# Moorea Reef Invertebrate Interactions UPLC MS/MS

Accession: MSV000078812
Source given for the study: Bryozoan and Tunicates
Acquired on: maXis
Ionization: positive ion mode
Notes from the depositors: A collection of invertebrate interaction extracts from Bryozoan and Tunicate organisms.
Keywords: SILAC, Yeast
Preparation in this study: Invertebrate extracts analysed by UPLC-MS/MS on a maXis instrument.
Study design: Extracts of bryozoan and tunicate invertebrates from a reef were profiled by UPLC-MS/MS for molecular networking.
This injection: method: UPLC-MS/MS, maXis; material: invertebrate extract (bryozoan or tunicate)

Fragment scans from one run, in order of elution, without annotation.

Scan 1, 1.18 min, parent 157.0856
77.9209 | 0.302; 88.9517 | 0.436; 97.9571 | 0.403; 106.9654 | 1.000; 107.0095 | 0.255;
115.9666 | 0.376; 116.9292 | 0.557; 120.9255 | 0.315; 120.9416 | 0.235; 124.9730 | 0.751;
133.9765 | 0.315; 134.9429 | 0.919; 134.9746 | 0.396; 138.9502 | 0.349; 142.9821 | 0.611;
146.0607 | 0.215; 152.9513 | 0.342

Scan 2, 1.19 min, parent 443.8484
149.0250 | 0.980; 189.0901 | 0.745; 276.1275 | 0.608; 292.8967 | 0.686; 311.8508 | 0.510;
313.2046 | 0.686; 314.8717 | 0.765; 323.2274 | 0.882; 327.2160 | 0.706; 328.8803 | 0.765;
332.3666 | 0.980; 340.8874 | 0.843; 346.8476 | 0.235; 350.8706 | 0.902; 356.8346 | 0.726;
359.2432 | 0.647; 361.2667 | 0.588; 372.8168 | 0.471; 373.3000 | 0.745; 374.3383 | 0.882;
389.8221 | 0.647; 389.8776 | 1.000; 401.8161 | 0.902; 407.8228 | 0.824; 410.2646 | 0.353;
423.1961 | 0.510; 425.2444 | 0.333; 427.8569 | 0.726

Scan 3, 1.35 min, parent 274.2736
96.9420 | 0.565; 111.9075 | 0.344; 134.9420 | 0.465; 139.1425 | 0.202; 151.0495 | 0.556;
152.9499 | 0.162; 158.9254 | 0.434; 164.9337 | 0.252; 176.9114 | 0.444; 176.9405 | 0.394;
182.9272 | 0.455; 182.9971 | 0.525; 193.9814 | 0.565; 194.9133 | 0.202; 198.9313 | 0.970;
198.9568 | 0.505; 200.9968 | 0.162; 209.9255 | 0.313; 212.9141 | 0.374; 215.0951 | 0.232;
216.9543 | 0.131; 230.2563 | 0.051; 230.9238 | 0.414; 234.9551 | 1.000; 235.9530 | 0.222;
239.9291 | 0.576; 255.9113 | 0.354; 269.9163 | 0.263

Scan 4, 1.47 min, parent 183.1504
45.0108 | 0.363; 63.0789 | 0.384; 66.0545 | 0.274; 88.9518 | 0.281; 97.9669 | 0.308;
97.9946 | 0.301; 100.9302 | 0.390; 101.9480 | 0.322; 106.9643 | 0.774; 115.9688 | 0.808;
118.9608 | 0.343; 124.9701 | 0.384; 133.8748 | 0.301; 133.9769 | 1.000; 134.9422 | 0.753;
135.0926 | 0.336; 138.9525 | 0.281; 142.9813 | 0.603; 143.9842 | 0.281; 145.9551 | 0.301;
152.9550 | 0.329; 154.9526 | 0.267; 156.9751 | 0.932; 170.9653 | 0.308; 171.8557 | 0.390;
172.9709 | 0.418; 174.9988 | 0.274; 175.9711 | 0.301

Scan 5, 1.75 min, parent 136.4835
89.9489 | 0.331; 92.0492 | 0.135; 98.0065 | 0.090; 104.0513 | 0.361; 109.9617 | 0.428;
116.9325 | 0.293; 120.9389 | 0.278; 125.9728 | 0.421; 133.9786 | 0.316; 134.0200 | 0.203;
134.9417 | 1.000

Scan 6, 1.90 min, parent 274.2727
134.9449 | 0.275; 138.9575 | 0.298; 148.1452 | 0.336; 150.0005 | 0.351; 152.9499 | 0.313;
157.0009 | 0.435; 162.0501 | 0.389; 162.9346 | 0.275; 166.9992 | 0.313; 167.0969 | 0.374;
170.9639 | 0.595; 172.9580 | 0.374; 178.9244 | 0.359; 180.8862 | 0.374; 180.9450 | 0.305;
194.9498 | 0.290; 198.9289 | 0.412; 204.9302 | 0.313; 213.9216 | 0.374; 215.1510 | 0.374;
216.9374 | 1.000; 230.9454 | 0.313; 232.9325 | 0.382; 234.9534 | 0.641; 235.9505 | 0.321;
251.9090 | 0.450; 260.9124 | 0.626; 266.9417 | 0.305

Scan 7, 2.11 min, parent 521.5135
165.1613 | 0.456; 353.0429 | 0.218; 371.9183 | 0.257; 387.3021 | 0.158; 396.4839 | 0.624;
396.7969 | 0.317; 399.3684 | 0.386; 425.8234 | 0.257; 425.9054 | 0.346; 427.7834 | 0.446;
427.9438 | 0.317; 428.8580 | 1.000; 432.8086 | 0.366; 434.4487 | 0.505; 442.4881 | 0.723;
444.1367 | 0.346; 458.8476 | 0.218; 470.8675 | 0.277; 471.8132 | 0.406; 476.8119 | 0.525;
480.9904 | 0.475; 489.9919 | 0.574; 493.1581 | 0.178; 498.4949 | 0.396; 503.3783 | 0.406;
507.4966 | 0.446; 508.1644 | 0.594; 519.0002 | 0.535

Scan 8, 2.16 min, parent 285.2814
134.9380 | 0.447; 147.0748 | 0.087; 160.0461 | 0.524; 160.9910 | 0.379; 171.8768 | 0.369;
186.9007 | 0.456; 191.9429 | 0.252; 194.9360 | 0.252; 198.9307 | 0.417; 199.9272 | 0.311;
201.0340 | 0.068; 208.9502 | 0.417; 216.9402 | 0.330; 224.9011 | 0.505; 228.8947 | 0.272;
229.0994 | 0.281; 230.9392 | 0.524; 234.9526 | 0.359; 240.8950 | 0.369; 244.9354 | 1.000;
246.8961 | 0.330; 260.9221 | 0.583; 263.9315 | 0.427; 276.9849 | 0.214; 277.2597 | 0.243;
278.0883 | 0.126

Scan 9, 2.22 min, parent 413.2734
131.9761 | 0.341; 139.1122 | 0.333; 166.9785 | 0.304; 169.1341 | 0.437; 169.1987 | 0.044;
185.9012 | 0.289; 212.1505 | 0.170; 278.8978 | 0.207; 291.3571 | 0.348; 300.1682 | 0.244;
314.8580 | 0.274; 328.9348 | 0.400; 331.2041 | 0.207; 332.8667 | 0.333; 336.8530 | 0.207;
341.8690 | 0.267; 342.8627 | 0.437; 352.8112 | 0.215; 353.9890 | 0.319; 362.2848 | 0.370;
368.8653 | 0.274; 369.0089 | 0.430; 370.8766 | 1.000; 371.8646 | 0.133; 374.8430 | 0.341;
377.2691 | 0.193; 378.8702 | 0.281; 403.3451 | 0.296

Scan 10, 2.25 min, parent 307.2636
134.1028 | 0.422; 140.9174 | 0.461; 176.8932 | 0.480; 227.8826 | 0.657; 227.9026 | 0.382;
228.8976 | 0.314; 229.8856 | 0.314; 232.8596 | 0.520; 237.8791 | 0.402; 239.8834 | 0.392;
242.1219 | 0.157; 245.8937 | 0.618; 251.1298 | 0.343; 254.8851 | 0.216; 255.8831 | 0.490;
260.9026 | 1.000; 263.9104 | 0.392; 264.8983 | 0.167; 266.9254 | 0.343; 268.9211 | 0.353;
269.9200 | 0.333; 282.9316 | 0.343; 290.8889 | 0.431

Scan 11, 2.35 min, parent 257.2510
110.0763 | 0.417; 130.9749 | 0.308; 132.9352 | 0.300; 154.1355 | 0.350; 155.0332 | 0.442;
168.1241 | 0.442; 174.9620 | 0.358; 179.1008 | 0.342; 183.9122 | 0.333; 192.9801 | 0.433;
198.9169 | 0.550; 199.9173 | 0.300; 200.8899 | 0.342; 201.9343 | 0.367; 203.8608 | 0.333;
203.9230 | 0.433; 203.9337 | 0.392; 212.9205 | 0.333; 216.9326 | 0.350; 218.9309 | 0.375;
223.8282 | 0.350; 233.0628 | 0.292; 234.9359 | 0.283; 235.9379 | 0.283; 236.9451 | 1.000;
252.9443 | 0.775; 252.9670 | 0.375; 254.9635 | 0.325

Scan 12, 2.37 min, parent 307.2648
110.0700 | 0.379; 116.9304 | 0.579; 152.9525 | 0.421; 162.0955 | 0.368; 188.0879 | 0.484;
193.0630 | 0.547; 197.9156 | 0.200; 198.9298 | 0.347; 199.9213 | 0.442; 209.8680 | 0.263;
224.9544 | 0.368; 227.8825 | 1.000; 228.0255 | 0.453; 229.8885 | 0.537; 232.9353 | 0.474;
233.8742 | 0.474; 234.9522 | 0.484; 238.8861 | 0.389; 240.8977 | 0.379; 242.9364 | 0.316;
248.9344 | 0.474; 250.9342 | 0.516; 259.9074 | 0.432; 263.8341 | 0.232; 263.9078 | 0.474;
266.9349 | 0.400; 272.8972 | 0.705; 272.9575 | 0.242

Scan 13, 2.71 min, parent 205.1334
69.0970 | 0.288; 97.9927 | 0.441; 107.9954 | 0.559; 120.9603 | 0.189; 122.9705 | 0.288;
131.0024 | 0.342; 134.0314 | 0.396; 135.9680 | 0.414; 138.9669 | 0.315; 139.0396 | 0.126;
146.9679 | 0.342; 149.0569 | 0.396; 156.9749 | 0.469; 166.9581 | 0.406; 170.0615 | 0.351;
174.9826 | 1.000; 178.9200 | 0.387; 182.9088 | 0.387; 184.9684 | 0.648; 185.0048 | 0.342;
186.9360 | 0.504

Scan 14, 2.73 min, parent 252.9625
102.0604 | 0.173; 117.0058 | 0.127; 125.0703 | 0.148; 137.0579 | 0.159; 138.9692 | 0.177;
152.9533 | 0.156; 157.0458 | 0.219; 157.1006 | 0.163; 167.9153 | 0.156; 183.9189 | 0.120;
196.0010 | 0.127; 198.9252 | 0.261; 199.0871 | 0.124; 200.7661 | 0.148; 200.9239 | 0.120;
201.9458 | 0.159; 212.9655 | 0.163; 216.9363 | 0.357; 217.9373 | 0.159; 218.9352 | 0.156;
233.2331 | 0.127; 234.9478 | 1.000; 235.9480 | 0.173; 236.9443 | 0.159; 237.1312 | 0.120;
238.9140 | 0.180; 239.1877 | 0.159; 250.9345 | 0.127

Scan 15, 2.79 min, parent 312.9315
56.9037 | 0.253; 112.0889 | 0.336; 119.0825 | 0.205; 123.0257 | 0.219; 129.1017 | 0.301;
130.0526 | 0.274; 139.0748 | 0.301; 174.1266 | 0.288; 205.0100 | 0.192; 210.1335 | 0.260;
228.1701 | 0.219; 232.9347 | 0.336; 237.0915 | 0.219; 242.9151 | 0.356; 246.8961 | 0.288;
251.0040 | 0.281; 252.9186 | 0.404; 258.8940 | 0.329; 258.9340 | 0.267; 273.1978 | 0.151;
276.9159 | 0.192; 277.9026 | 0.185; 280.8981 | 0.267; 294.9199 | 1.000; 295.9211 | 0.205;
296.9199 | 0.315; 306.8596 | 0.343; 312.9355 | 0.390

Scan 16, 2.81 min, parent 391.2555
129.1044 | 0.373; 147.1134 | 0.407; 158.0569 | 0.381; 175.1201 | 0.407; 181.0495 | 0.441;
185.1673 | 0.424; 199.1781 | 1.000; 211.0919 | 0.390; 228.1371 | 0.381; 230.1483 | 0.381;
238.8711 | 0.466; 271.1536 | 0.585; 274.9001 | 0.424; 295.1655 | 0.424; 298.9156 | 0.525;
304.6790 | 0.449; 314.8408 | 0.415; 315.8757 | 0.365; 324.9936 | 0.517; 326.9866 | 0.390;
330.1231 | 0.525; 331.1901 | 0.398; 331.7151 | 0.831; 335.7337 | 0.441; 337.6826 | 0.559;
345.9304 | 0.517; 359.8740 | 0.585; 365.2061 | 0.365

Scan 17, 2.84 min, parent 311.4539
46.9977 | 0.441; 129.1009 | 0.542; 157.0989 | 0.432; 174.1213 | 0.610; 176.0240 | 0.424;
191.0593 | 0.432; 192.9416 | 0.390; 198.1145 | 0.373; 209.1169 | 0.491; 221.1258 | 0.407;
223.0584 | 0.381; 229.1414 | 0.373; 230.0968 | 0.441; 230.1481 | 0.373; 234.1544 | 0.390;
242.1836 | 0.390; 257.1925 | 0.398; 273.2076 | 0.398; 275.9331 | 0.466; 276.8623 | 0.407;
276.9083 | 0.958; 277.9754 | 0.398; 278.7851 | 0.644; 282.9049 | 0.441; 283.1625 | 0.559;
288.1579 | 0.390; 294.9162 | 1.000; 303.2224 | 0.381

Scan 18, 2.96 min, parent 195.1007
50.9938 | 0.218; 68.8904 | 0.287; 81.9952 | 0.184; 90.0959 | 0.218; 95.0674 | 0.236;
109.0686 | 0.316; 130.9954 | 0.230; 134.9403 | 0.299; 138.9621 | 0.609; 144.0630 | 0.132;
148.0144 | 0.230; 150.9470 | 0.305; 152.9525 | 0.132; 155.2041 | 0.138; 156.0477 | 0.218;
156.8288 | 0.259; 156.9718 | 1.000; 160.0224 | 0.259; 160.9857 | 0.207; 161.0765 | 0.247;
163.1176 | 0.253; 165.0181 | 0.218; 166.0622 | 0.207; 174.8436 | 0.213; 174.9768 | 0.879;
189.9747 | 0.287; 192.9801 | 0.218; 193.0077 | 0.144

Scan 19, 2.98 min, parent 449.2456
120.0803 | 0.302; 120.1024 | 0.346; 121.0840 | 0.271; 123.1138 | 0.314; 136.0812 | 0.302;
156.0626 | 0.296; 161.1346 | 0.296; 183.0996 | 0.340; 203.1003 | 1.000; 204.1006 | 0.314;
206.1133 | 0.384; 219.1494 | 0.264; 255.1389 | 0.283; 256.1438 | 0.333; 266.0323 | 0.283;
270.1061 | 0.308; 288.1981 | 0.302; 291.8936 | 0.371; 309.8838 | 0.321; 316.8444 | 0.333;
345.1977 | 0.296; 359.8737 | 0.352; 370.1941 | 0.409; 371.8607 | 0.264; 380.8354 | 0.415;
388.8653 | 0.308; 397.0385 | 0.321; 431.8366 | 0.283

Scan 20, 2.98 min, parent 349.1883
93.0440 | 0.627; 112.0908 | 0.881; 120.0784 | 0.762; 141.0447 | 0.593; 151.0130 | 0.746;
174.9646 | 0.576; 207.1740 | 0.695; 215.8953 | 0.762; 225.2737 | 0.729; 228.1186 | 0.797;
230.0815 | 0.780; 231.0177 | 0.746; 232.9322 | 0.881; 232.9626 | 0.762; 240.9070 | 0.729;
249.9899 | 0.508; 256.0420 | 0.881; 268.8621 | 0.576; 269.9165 | 0.610; 276.8553 | 0.627;
286.8861 | 0.746; 290.1022 | 0.678; 306.8870 | 0.780; 311.9740 | 0.627; 323.8665 | 0.627;
324.9105 | 0.610; 330.8783 | 1.000; 332.8857 | 0.746

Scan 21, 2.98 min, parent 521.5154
120.0806 | 0.454; 143.0811 | 0.380; 226.9845 | 0.500; 243.9263 | 0.556; 273.1284 | 0.454;
305.1264 | 0.611; 330.1442 | 0.472; 378.1735 | 0.463; 390.1489 | 0.417; 395.4847 | 1.000;
396.7175 | 0.565; 398.3712 | 0.398; 411.0992 | 0.509; 414.3641 | 0.500; 417.6907 | 0.463;
423.8391 | 0.426; 433.4749 | 0.481; 436.8896 | 0.444; 441.6878 | 0.417; 442.4991 | 0.444;
443.4913 | 0.407; 451.4895 | 0.454; 461.3475 | 0.454; 480.4931 | 0.407; 488.9356 | 0.417;
498.9878 | 0.398; 509.0165 | 0.463; 518.2300 | 0.380

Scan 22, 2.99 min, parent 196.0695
69.8994 | 0.248; 75.9341 | 0.150; 116.9304 | 0.065; 116.9454 | 0.203; 130.0660 | 0.268;
131.0500 | 0.235; 136.9460 | 0.274; 138.9518 | 0.699; 139.8497 | 0.065; 139.9156 | 0.144;
152.9536 | 0.379; 156.9714 | 0.190; 156.9982 | 0.242; 157.0780 | 0.333; 164.0130 | 0.157;
172.9682 | 0.359; 173.0676 | 0.288; 174.9725 | 1.000; 175.0277 | 0.098; 175.9868 | 0.209

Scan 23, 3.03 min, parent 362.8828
166.1009 | 0.297; 170.9108 | 0.432; 191.8300 | 0.387; 213.1282 | 0.378; 226.1526 | 0.406;
246.0249 | 0.378; 265.8965 | 0.306; 300.8858 | 0.315; 305.9265 | 0.423; 309.1180 | 0.406;
310.1294 | 0.414; 315.8862 | 0.315; 316.8945 | 1.000; 318.3514 | 0.396; 320.0663 | 0.387;
320.9084 | 0.414; 322.8814 | 0.459; 323.8650 | 0.288; 329.8955 | 0.315; 330.1845 | 0.441;
332.1862 | 0.459; 332.8717 | 0.315; 335.1836 | 0.306; 335.3802 | 0.522; 337.9129 | 0.414;
339.9048 | 0.378; 340.8956 | 0.297; 361.1768 | 0.423

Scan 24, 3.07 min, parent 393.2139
159.0361 | 0.101; 204.7964 | 0.118; 214.0322 | 0.097; 219.1311 | 0.094; 224.1143 | 0.118;
226.1197 | 0.144; 234.8977 | 0.097; 240.1393 | 0.113; 241.0679 | 0.090; 242.1252 | 0.090;
255.7560 | 0.111; 283.1493 | 0.116; 283.8860 | 0.092; 288.8911 | 0.104; 309.1494 | 0.118;
314.8428 | 0.113; 327.2383 | 0.151; 329.1733 | 0.113; 330.8390 | 0.125; 332.0085 | 0.137;
336.8705 | 0.137; 337.8836 | 0.101; 338.8678 | 0.097; 341.8657 | 0.141; 363.2398 | 0.125;
368.9138 | 0.099; 372.2026 | 0.113; 393.2083 | 1.000

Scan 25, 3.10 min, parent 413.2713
102.0503 | 0.473; 121.0810 | 0.505; 131.0866 | 0.602; 167.0917 | 0.452; 171.1161 | 0.527;
176.0266 | 0.452; 181.0921 | 0.495; 199.1741 | 0.516; 208.1687 | 0.484; 216.1351 | 0.452;
227.0986 | 0.516; 247.1303 | 0.495; 267.1236 | 0.462; 270.0703 | 0.516; 270.9208 | 0.462;
313.2191 | 0.441; 315.1653 | 0.505; 318.1205 | 0.538; 331.2006 | 0.473; 342.8701 | 0.452;
351.1583 | 0.527; 353.8686 | 0.731; 368.9059 | 0.505; 370.8769 | 1.000; 371.9300 | 0.452;
390.2828 | 0.505; 397.1220 | 0.462; 402.1518 | 0.559

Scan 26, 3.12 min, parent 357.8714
49.0526 | 0.395; 107.0528 | 0.361; 115.0497 | 0.370; 116.0846 | 0.445; 120.0785 | 0.403;
129.1015 | 0.361; 133.0843 | 0.311; 161.0892 | 0.311; 175.1173 | 0.319; 190.0762 | 0.395;
200.9435 | 0.344; 220.9286 | 0.370; 227.1188 | 1.000; 247.0614 | 0.395; 248.9030 | 0.428;
264.1735 | 0.445; 281.1211 | 0.378; 296.8521 | 0.420; 297.8879 | 0.479; 308.9043 | 0.462;
321.8490 | 0.361; 325.3697 | 0.361; 331.1191 | 0.328; 338.3806 | 0.370; 338.8664 | 0.370;
355.2475 | 0.386; 355.2775 | 0.361; 356.1525 | 0.538

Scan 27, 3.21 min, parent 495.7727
120.0810 | 0.385; 143.1196 | 0.350; 156.0755 | 0.350; 182.0842 | 0.496; 197.1279 | 0.453;
231.1030 | 0.393; 331.1715 | 0.786; 334.7799 | 0.385; 356.1464 | 0.376; 360.8636 | 0.436;
362.8462 | 0.410; 390.8693 | 0.393; 397.4360 | 0.402; 397.8802 | 0.367; 398.8806 | 0.402;
400.7817 | 0.461; 401.3831 | 0.385; 410.7084 | 1.000; 410.8464 | 0.410; 411.2140 | 0.692;
411.7217 | 0.461; 417.8627 | 0.470; 429.3367 | 0.376; 446.2193 | 0.359; 450.8402 | 0.393;
473.7345 | 0.487; 493.2062 | 0.564; 494.2686 | 0.367

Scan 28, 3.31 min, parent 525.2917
97.0658 | 0.169; 151.0647 | 0.194; 181.8588 | 0.198; 184.9942 | 0.242; 187.0723 | 0.238;
203.1208 | 0.145; 217.0811 | 0.177; 229.1207 | 0.157; 309.8741 | 0.226; 329.8886 | 0.165;
331.9038 | 0.181; 340.8445 | 0.173; 342.2266 | 0.194; 350.8992 | 0.210; 352.9690 | 0.173;
355.3308 | 0.190; 404.8373 | 0.254; 438.8237 | 0.230; 442.6761 | 0.194; 452.2137 | 0.137;
452.9923 | 0.165; 468.1363 | 0.194; 472.7955 | 0.141; 474.9040 | 0.198; 486.5825 | 0.153;
509.3051 | 0.194; 517.3986 | 0.173; 525.2887 | 1.000

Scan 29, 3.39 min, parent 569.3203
134.0868 | 0.118; 258.1089 | 0.110; 258.1408 | 0.081; 285.1945 | 0.071; 300.8892 | 0.086;
311.1390 | 0.069; 336.1638 | 0.100; 336.3535 | 0.079; 348.9890 | 0.102; 355.2367 | 0.104;
361.1617 | 0.077; 369.3991 | 0.106; 385.8517 | 0.071; 389.8431 | 0.090; 402.8464 | 0.084;
408.8366 | 0.063; 415.1628 | 0.108; 438.0677 | 0.067; 453.2119 | 0.063; 453.8158 | 0.122;
485.3542 | 0.059; 486.8233 | 0.073; 488.8264 | 0.084; 489.7944 | 0.079; 492.1963 | 0.098;
494.8165 | 0.077; 552.8158 | 0.088; 569.3123 | 1.000

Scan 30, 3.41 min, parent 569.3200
135.0051 | 0.148; 176.1034 | 0.102; 241.0929 | 0.089; 276.1649 | 0.086; 280.1122 | 0.102;
311.1990 | 0.084; 336.3757 | 0.086; 368.2459 | 0.137; 381.8968 | 0.148; 395.1158 | 0.084;
396.8255 | 0.105; 403.1862 | 0.119; 405.0214 | 0.146; 413.7905 | 0.116; 428.3564 | 0.100;
428.8629 | 0.132; 430.8463 | 0.081; 432.8634 | 0.102; 441.1499 | 0.094; 457.4013 | 0.086;
457.8140 | 0.076; 458.7976 | 0.108; 478.8391 | 0.102; 490.9268 | 0.108; 493.0268 | 0.100;
506.8348 | 0.119; 509.8169 | 0.100; 569.3121 | 1.000
